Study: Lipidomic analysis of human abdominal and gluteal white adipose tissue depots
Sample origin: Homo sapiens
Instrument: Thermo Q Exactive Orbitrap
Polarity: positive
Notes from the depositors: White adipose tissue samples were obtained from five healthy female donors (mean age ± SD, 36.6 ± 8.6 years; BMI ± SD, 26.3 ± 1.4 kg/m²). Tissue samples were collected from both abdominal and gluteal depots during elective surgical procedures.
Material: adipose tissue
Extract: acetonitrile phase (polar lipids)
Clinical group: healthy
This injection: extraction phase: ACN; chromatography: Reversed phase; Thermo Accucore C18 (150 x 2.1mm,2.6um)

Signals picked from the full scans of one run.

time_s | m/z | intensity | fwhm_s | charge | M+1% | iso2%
1067 | 885.675 | 1.5e5 | 11 | - | - | -
1067 | 842.726 | 1.4e5 | 27 | 1 | 59 | -
1067 | 880.719 | 1.1e5 | 11 | 1 | 88 | -
1067 | 454.867 | 4.8e4 | 51 | - | - | -
1067 | 476.308 | 4.6e4 | 62 | - | - | -
1070 | 432.333 | 4.7e4 | 32 | - | - | -
1073 | 1128.319 | 3.3e5 | 11 | 1 | 99 | 94
1073 | 868.742 | 9.6e4 | 16 | - | - | -
1073 | 582.864 | 5.7e4 | 19 | - | - | -
1073 | 746.565 | 5.0e4 | 35 | - | - | -
1075 | 873.697 | 8.3e4 | 32 | - | - | -
1075 | 251.164 | 5.0e4 | 51 | - | - | -
1075 | 289.178 | 4.3e4 | 32 | - | - | -
1078 | 757.634 | 1.0e5 | 43 | - | - | -
1078 | 629.555 | 4.8e4 | 24 | - | - | -
1081 | 283.227 | 5.5e4 | 217 | - | - | -
1081 | 341.233 | 4.7e4 | 35 | - | - | -
1081 | 418.350 | 4.5e4 | 21 | - | - | -
1081 | 470.334 | 4.3e4 | 11 | - | - | -
1083 | 894.755 | 8.4e4 | 32 | - | - | -
1083 | 753.680 | 5.5e4 | 27 | - | - | -
1083 | 371.885 | 4.4e4 | 75 | - | - | -
1083 | 785.656 | 4.3e4 | 24 | - | - | -
1083 | 340.395 | 4.3e4 | 19 | - | - | -
1089 | 731.618 | 6.8e4 | 32 | - | - | -
1089 | 415.107 | 4.9e4 | 43 | - | - | -
1089 | 335.221 | 4.6e4 | 30 | - | - | -
1089 | 576.537 | 4.6e4 | 19 | - | - | -
1091 | 726.662 | 7.2e4 | 46 | - | - | -
1091 | 809.665 | 6.4e4 | 35 | - | - | -
1091 | 481.285 | 5.3e4 | 32 | - | - | -
1094 | 752.678 | 1.1e5 | 43 | - | - | -
1094 | 264.929 | 5.1e4 | 160 | - | - | -
1094 | 588.554 | 4.9e4 | 45 | - | - | -
1097 | 476.907 | 5.1e4 | 51 | - | - | -
1097 | 261.078 | 4.1e4 | 21 | - | - | -
1099 | 778.693 | 1.3e5 | 35 | 1 | 53 | -
1099 | 783.650 | 1.2e5 | 40 | 1 | 48 | -
1099 | 626.538 | 4.9e4 | 16 | - | - | -
1099 | 359.860 | 4.6e4 | 24 | - | - | -
